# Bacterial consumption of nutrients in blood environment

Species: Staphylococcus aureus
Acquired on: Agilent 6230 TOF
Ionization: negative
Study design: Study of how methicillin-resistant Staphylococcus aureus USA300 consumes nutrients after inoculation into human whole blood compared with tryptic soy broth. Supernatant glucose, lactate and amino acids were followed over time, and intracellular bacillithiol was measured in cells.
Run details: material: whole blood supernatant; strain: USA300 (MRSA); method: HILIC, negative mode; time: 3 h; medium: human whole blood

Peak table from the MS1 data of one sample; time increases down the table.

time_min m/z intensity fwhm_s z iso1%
11.54 296.986 8.8e3 8 - -
11.54 152.994 6.7e3 20 - -
11.54 499.943 6.2e3 12 - -
11.56 213.944 1.8e4 8 - -
11.56 792.862 6.6e3 10 - -
11.56 192.974 6.5e3 12 - -
11.58 286.027 2.2e4 23 - -
11.58 155.006 1.6e4 7 - -
11.58 1021.667 1.1e4 8 - -
11.58 273.954 6.5e3 18 - -
11.59 279.072 9.9e3 28 - -
11.59 281.025 9.1e3 7 - -
11.59 718.305 7.0e3 13 - -
11.63 212.019 3.5e4 16 - -
11.63 190.038 3.1e4 8 1 21
11.63 214.015 1.6e4 15 - -
11.63 399.103 1.2e4 13 - -
11.63 312.032 1.2e4 12 - -
11.63 296.039 8.7e3 11 - -
11.64 217.054 2.3e4 14 - -
11.64 176.044 2.1e4 18 - -
11.64 347.087 1.6e4 6 - -
11.64 328.027 1.1e4 15 - -
11.66 418.142 1.1e4 6 - -
11.66 266.075 1.1e4 10 - -
11.66 486.130 9.0e3 5 - -
11.66 224.054 8.7e3 8 - -
11.66 554.114 7.1e3 5 - -
11.68 350.154 3.3e4 6 - -
11.68 328.173 1.9e4 6 - -
11.68 293.043 7.7e3 10 - -
11.69 224.997 1.2e4 56 - -
11.69 529.016 1.1e4 15 - -
11.69 340.066 8.5e3 20 - -
11.69 300.063 6.4e3 34 - -
11.71 377.066 2.9e4 16 - -
11.71 242.097 1.4e4 7 - -
11.71 513.044 1.2e4 15 - -
11.71 182.986 1.0e4 7 - -
11.71 597.008 8.3e3 13 - -
11.71 581.031 7.2e3 16 - -
11.73 136.990 2.2e4 27 - -
11.73 642.292 1.8e4 7 1 43
11.73 182.988 1.1e4 27 - -
11.73 198.958 7.8e3 14 - -
11.73 596.999 7.2e3 16 - -
11.74 131.081 2.4e4 14 - -
11.74 335.044 8.2e3 14 - -
11.74 477.000 6.3e3 17 - -
11.76 285.153 2.8e4 6 - -
11.76 158.978 2.4e4 8 - -
11.76 283.019 1.9e4 4 - -
11.76 349.060 1.9e4 16 - -
11.76 375.140 1.5e4 17 - -
11.76 327.174 1.3e4 10 - -
11.76 160.955 1.2e4 27 - -
11.76 214.086 1.1e4 15 - -
11.76 301.071 1.1e4 38 - -
11.76 435.146 9.4e3 5 - -
11.76 189.040 8.6e3 13 - -
11.76 250.131 8.6e3 23 - -
11.76 536.895 6.7e3 10 - -
11.78 297.045 3.4e4 15 1 20
11.78 145.976 1.8e4 32 - -
11.78 206.960 1.8e4 23 - -
11.78 277.186 1.4e4 4 - -
11.78 229.058 1.1e4 10 - -
11.78 921.673 1.0e4 8 1 57
11.78 475.237 9.3e3 5 - -
11.78 255.962 7.0e3 9 - -
11.78 605.430 6.5e3 13 - -
11.78 240.089 6.3e3 9 - -
11.79 266.938 1.2e4 14 - -
11.79 177.076 1.0e4 12 - -
11.79 334.927 6.3e3 8 - -
11.81 341.191 3.6e4 9 1 17
11.81 186.973 2.9e4 71 - -
11.81 393.040 1.8e4 15 - -
11.81 219.108 1.5e4 14 - -
11.81 339.223 1.5e4 11 - -
11.81 461.027 1.4e4 15 1 26
11.81 347.214 1.3e4 7 - -
11.81 1021.627 1.2e4 10 - -
11.81 367.039 1.2e4 10 - -
11.81 257.105 1.1e4 10 - -
11.81 319.208 1.0e4 11 - -
11.81 443.135 1.0e4 18 - -
11.81 477.168 9.4e3 10 - -
11.81 246.050 7.5e3 11 - -
11.81 521.145 7.4e3 11 - -
11.81 453.159 6.8e3 6 - -
11.81 405.172 6.8e3 11 - -
11.81 521.325 6.6e3 5 - -
11.83 231.070 3.2e4 7 - -
11.83 209.079 2.7e4 15 - -
11.83 421.144 2.1e4 16 - -
11.83 369.197 1.9e4 7 - -
11.83 325.055 1.9e4 15 - -
11.83 258.079 1.8e4 13 - -
11.83 445.055 1.7e4 14 - -
11.83 257.062 1.6e4 8 - -
11.83 437.184 1.5e4 13 - -
11.83 505.172 1.3e4 7 - -
11.83 401.095 1.2e4 15 - -
11.83 383.189 9.3e3 5 - -
11.83 393.214 9.3e3 12 - -
11.83 409.177 8.7e3 11 - -
11.83 205.966 8.4e3 19 - -
11.83 383.014 7.9e3 12 - -
11.83 435.025 7.9e3 17 - -
11.83 731.311 7.6e3 12 2 57
11.83 427.157 7.5e3 17 - -
11.83 557.301 7.3e3 4 - -
11.83 451.000 7.3e3 13 - -
11.83 573.163 7.3e3 7 - -
11.83 477.005 6.5e3 8 - -
11.84 299.049 1.5e4 17 - -
11.84 224.995 1.4e4 14 - -
11.84 156.962 1.3e4 39 - -
11.84 293.042 8.6e3 8 - -
11.86 172.951 1.6e4 13 - -
11.86 219.006 1.3e4 22 - -
11.86 250.964 1.2e4 68 - -
11.86 224.948 8.6e3 18 - -
11.86 304.054 7.8e3 8 - -
11.86 219.963 7.1e3 22 - -
11.86 303.066 6.7e3 13 - -
11.86 327.167 6.4e3 6 - -
11.88 218.963 3.6e4 8 - -
11.88 187.087 1.2e4 13 - -
11.88 273.952 8.8e3 19 - -
11.88 168.076 8.2e3 6 - -
11.88 177.064 7.7e3 8 - -
11.89 191.102 3.0e4 14 - -
11.89 220.957 2.1e4 26 - -
11.89 256.954 1.4e4 14 - -
11.89 243.084 1.4e4 12 - -
11.89 475.234 9.1e3 8 - -
11.89 291.032 7.0e3 9 - -
11.89 558.972 6.1e3 10 - -
11.89 617.246 6.1e3 11 - -
11.91 203.055 3.8e4 14 - -
11.91 274.948 2.3e4 34 - -
11.91 417.047 2.1e4 15 - -
11.91 449.158 1.7e4 14 - -
11.91 365.037 1.4e4 17 - -
11.91 295.043 1.2e4 28 - -
11.91 485.033 1.1e4 15 - -
11.91 501.007 1.0e4 16 - -
11.91 1038.002 9.7e3 32 - -
11.91 481.270 9.0e3 12 - -
11.91 291.026 7.9e3 14 - -
11.91 568.995 7.8e3 15 - -
11.91 585.131 7.4e3 13 - -
11.91 636.981 6.8e3 13 - -
11.91 334.932 6.6e3 28 - -
11.93 202.968 3.5e4 28 - -
11.93 218.960 3.5e4 16 - -
11.93 145.044 3.5e4 19 - -
11.93 215.020 2.8e4 131 - -
11.93 286.953 2.2e4 18 - -
11.93 159.064 1.9e4 18 - -
11.93 205.049 1.4e4 15 - -
11.93 222.955 1.2e4 26 - -
11.93 433.021 1.1e4 14 - -
11.93 271.041 9.9e3 15 - -
11.93 209.973 8.4e3 25 - -
11.94 237.087 3.0e4 29 - -
11.94 89.024 2.3e4 30 - -
11.94 255.107 2.2e4 6 - -
11.94 283.007 1.9e4 7 - -
11.94 255.960 1.1e4 36 - -
11.94 217.020 1.1e4 10 - -
11.94 275.050 1.0e4 9 - -
11.94 92.928 8.4e3 21 - -
11.94 479.017 8.1e3 11 - -
11.94 259.074 8.0e3 9 - -
11.94 203.967 7.2e3 19 - -
11.94 251.098 6.8e3 19 - -
11.96 120.038 3.7e4 137 - -
11.96 318.116 2.5e4 39 - -
11.96 90.132 1.5e4 9 - -
11.96 226.044 1.2e4 11 - -
11.96 176.948 9.2e3 22 - -
11.96 411.031 9.0e3 9 - -
11.96 289.056 8.3e3 18 - -
11.98 216.935 3.5e4 6 1 11
11.98 339.216 1.8e4 10 - -
11.98 124.990 1.5e4 78 - -
11.98 111.859 1.3e4 23 - -
11.98 270.055 8.6e3 10 - -
11.98 327.063 8.3e3 12 - -
11.98 240.093 7.9e3 11 - -
11.98 269.127 6.6e3 12 - -
11.98 242.023 6.5e3 8 - -
11.99 325.183 3.5e4 146 1 26
11.99 135.970 3.3e4 148 - -
11.99 297.151 1.8e4 56 - -
11.99 157.009 1.2e4 34 - -
11.99 300.923 9.6e3 5 - -
11.99 517.255 8.8e3 27 - -
11.99 150.946 7.8e3 25 - -
11.99 192.936 7.3e3 12 - -
11.99 161.970 7.3e3 5 - -
11.99 162.945 6.1e3 7 - -
12.01 103.976 2.7e4 12 - -
12.01 134.947 2.2e4 10 - -
12.01 294.951 1.4e4 11 - -
12.01 63.986 9.3e3 13 - -
12.03 153.973 2.7e4 12 - -
12.03 213.939 2.0e4 5 - -
12.03 148.951 1.4e4 6 - -
12.03 330.922 9.0e3 13 - -
12.03 394.892 7.8e3 28 - -
12.04 172.940 2.2e4 7 - -
12.04 495.303 1.9e4 11 1 33
12.04 121.944 1.3e4 10 - -
12.04 424.905 9.8e3 8 - -
12.04 326.908 9.3e3 12 - -
12.04 508.870 8.2e3 15 - -
12.04 318.915 7.6e3 7 - -
12.04 456.863 6.9e3 34 - -
12.06 514.891 7.2e3 409 - -
12.06 298.935 7.2e3 13 - -
12.08 206.955 2.4e4 6 - -
12.08 240.944 1.3e4 7 - -
12.08 238.943 1.0e4 8 - -
12.08 522.322 7.7e3 11 - -
12.08 482.870 6.2e3 33 - -
12.08 528.863 6.2e3 17 - -
12.09 284.931 1.9e4 79 - -
12.09 258.927 1.7e4 18 - -
12.09 189.933 9.2e3 6 - -
12.09 554.863 7.4e3 6 1 52
12.09 340.937 6.9e3 13 - -
12.09 238.858 6.4e3 6 - -
12.09 586.825 6.4e3 8 - -
12.11 164.835 3.3e4 8 - -
12.11 126.880 2.3e4 8 - -
12.11 160.975 2.3e4 58 - -
12.11 169.873 1.4e4 8 - -
12.11 187.861 1.0e4 7 - -
12.11 179.901 8.4e3 8 - -
12.13 128.877 1.5e4 7 - -
12.13 171.867 1.4e4 6 - -
12.13 320.887 1.1e4 10 - -
12.13 450.847 7.0e3 6 - -
12.13 189.858 6.7e3 8 - -
12.14 272.957 2.9e4 32 - -
12.14 273.959 1.2e4 17 - -
12.14 404.912 6.4e3 32 - -
12.16 636.820 7.1e3 29 - -
12.16 403.916 6.5e3 27 - -
12.18 175.960 1.9e4 53 - -
12.18 678.809 7.5e3 14 1 46
12.19 590.835 1.2e4 42 1 42
12.19 199.851 6.1e3 11 - -
12.21 144.918 1.5e4 8 - -
12.21 305.917 1.3e4 37 - -
12.21 294.885 1.2e4 43 - -
12.21 306.921 1.1e4 7 - -
12.21 294.943 7.5e3 35 - -
12.21 658.819 6.9e3 20 - -
12.21 549.850 6.7e3 36 - -
12.21 622.810 6.4e3 49 - -
12.23 356.920 2.2e4 68 1 28
12.23 486.878 2.1e4 44 - -
12.23 262.933 1.3e4 37 - -
12.23 362.935 6.2e3 10 - -
12.24 532.869 9.3e3 32 - -
12.24 1022.661 8.3e3 9 - -
12.24 212.961 7.8e3 22 - -
12.24 175.827 7.6e3 30 - -
12.24 506.863 7.5e3 29 - -
12.24 330.918 6.8e3 11 - -
12.26 616.836 1.3e4 38 1 43
12.26 278.909 1.2e4 26 - -
12.26 470.900 7.8e3 16 - -
12.26 212.965 7.8e3 7 - -
12.26 134.945 7.4e3 10 - -
12.26 684.807 7.2e3 43 - -
12.26 586.818 6.1e3 15 - -
12.28 173.830 2.0e4 27 - -
12.28 402.913 1.6e4 34 - -
12.28 132.949 1.2e4 11 - -
12.28 148.950 9.4e3 85 - -
12.28 195.853 7.0e3 21 - -
12.29 392.894 1.3e4 81 - -
12.29 522.850 1.3e4 34 1 38
12.29 132.938 1.2e4 11 - -
12.29 460.878 8.7e3 47 - -
12.31 132.920 1.2e4 11 - -
12.31 111.860 8.0e3 9 - -
12.31 191.944 7.0e3 16 - -
12.33 176.826 3.7e4 24 - -
12.33 171.833 2.2e4 27 - -
12.33 306.926 1.2e4 7 - -
12.33 476.858 1.1e4 65 - -
12.33 720.791 7.9e3 42 - -
12.33 197.853 6.9e3 5 - -
12.33 216.951 6.8e3 10 - -
12.33 487.880 6.2e3 36 - -
12.34 550.848 7.2e3 31 - -
12.36 502.858 2.8e4 39 1 18
12.36 652.807 9.2e3 35 - -
12.36 736.774 8.7e3 40 - -
12.36 231.951 7.2e3 17 - -
12.38 548.850 2.0e4 35 - -
12.38 632.815 1.8e4 35 - -
12.38 538.831 1.4e4 33 - -
12.38 694.788 1.1e4 30 - -
12.38 668.791 1.0e4 30 - -
12.38 388.880 9.3e3 38 - -
12.38 648.797 8.5e3 35 - -
12.38 762.772 7.3e3 36 - -
12.39 190.891 2.9e4 8 - -
12.39 140.866 2.5e4 27 - -
12.39 248.850 1.8e4 21 - -
12.39 328.752 6.5e3 9 - -
12.39 252.843 6.1e3 29 - -
12.41 188.892 3.3e4 14 - -
12.41 564.829 2.2e4 33 - -
12.41 246.851 1.7e4 24 - -
12.41 146.901 1.2e4 23 - -
12.41 326.755 1.0e4 9 - -
12.41 186.855 9.2e3 30 - -
12.41 324.758 8.6e3 6 - -
12.41 200.918 8.4e3 13 - -
12.41 328.879 8.4e3 15 - -
12.41 111.856 7.3e3 8 - -
12.41 438.865 7.2e3 38 - -
12.43 192.890 2.0e4 18 - -
12.43 606.817 1.4e4 41 - -
12.43 250.847 1.4e4 25 - -
12.43 408.873 1.4e4 35 - -
12.43 198.923 1.1e4 20 - -
12.43 1021.608 1.1e4 13 - -
12.43 518.839 8.6e3 66 - -
12.43 148.898 7.9e3 17 - -
12.44 678.805 8.6e3 23 - -
12.44 302.876 7.4e3 22 - -
12.48 470.891 6.8e3 12 - -
12.48 636.814 6.5e3 27 - -
12.49 190.924 1.4e4 5 - -
12.49 700.799 7.4e3 39 - -
12.49 658.818 7.2e3 27 - -
12.54 278.915 7.7e3 8 - -
12.54 424.890 6.9e3 10 - -
12.58 176.957 1.1e4 48 - -
12.61 570.844 1.3e4 55 - -
12.61 542.847 7.0e3 35 - -
12.63 412.892 1.3e4 40 - -
12.63 674.801 1.0e4 44 - -
12.64 182.976 8.2e3 7 - -
12.64 516.845 6.3e3 57 - -
12.66 192.888 7.8e3 8 - -
12.68 136.986 1.3e4 24 - -
12.68 155.977 1.2e4 28 - -
12.68 144.921 9.9e3 8 - -
12.68 638.821 6.7e3 52 - -
12.69 554.854 7.6e3 35 - -
12.69 396.911 6.6e3 19 - -
12.69 370.912 6.2e3 44 - -
12.71 386.896 1.4e4 39 - -
12.71 440.886 1.4e4 72 - -
12.71 544.844 9.5e3 62 - -
12.71 538.841 6.8e3 10 - -
12.73 110.984 1.7e4 26 - -
12.73 186.964 1.2e4 27 - -
12.74 388.891 9.3e3 8 - -
12.74 171.064 6.1e3 7 - -
12.76 1038.000 9.2e3 14 - -
12.76 508.868 8.7e3 20 - -
12.76 550.852 6.7e3 19 - -
12.76 528.859 6.3e3 23 - -
12.78 388.896 1.1e4 19 - -
12.78 243.946 6.4e3 48 - -
12.78 84.986 6.4e3 20 - -
12.79 220.961 2.0e4 41 - -
12.79 190.951 1.8e4 10 - -
12.79 202.962 1.8e4 27 - -
12.79 258.938 1.8e4 27 - -
12.79 350.922 1.3e4 26 - -
12.79 168.956 1.2e4 18 - -
12.79 402.897 1.0e4 31 - -
12.79 484.859 6.1e3 40 - -
12.81 249.955 2.4e4 27 - -
12.81 189.959 1.3e4 17 - -
12.81 268.937 1.2e4 39 - -
12.81 378.139 9.4e3 9 - -
12.81 400.903 8.6e3 148 - -
12.81 612.826 7.4e3 62 - -
12.81 352.918 6.7e3 7 - -
12.81 320.908 6.5e3 7 - -
12.83 178.968 3.6e4 10 - -
12.83 306.935 3.2e4 36 1 18
12.83 162.962 1.6e4 28 - -
12.83 205.957 1.2e4 42 - -
12.83 184.949 1.1e4 40 - -
12.83 346.905 1.0e4 38 - -
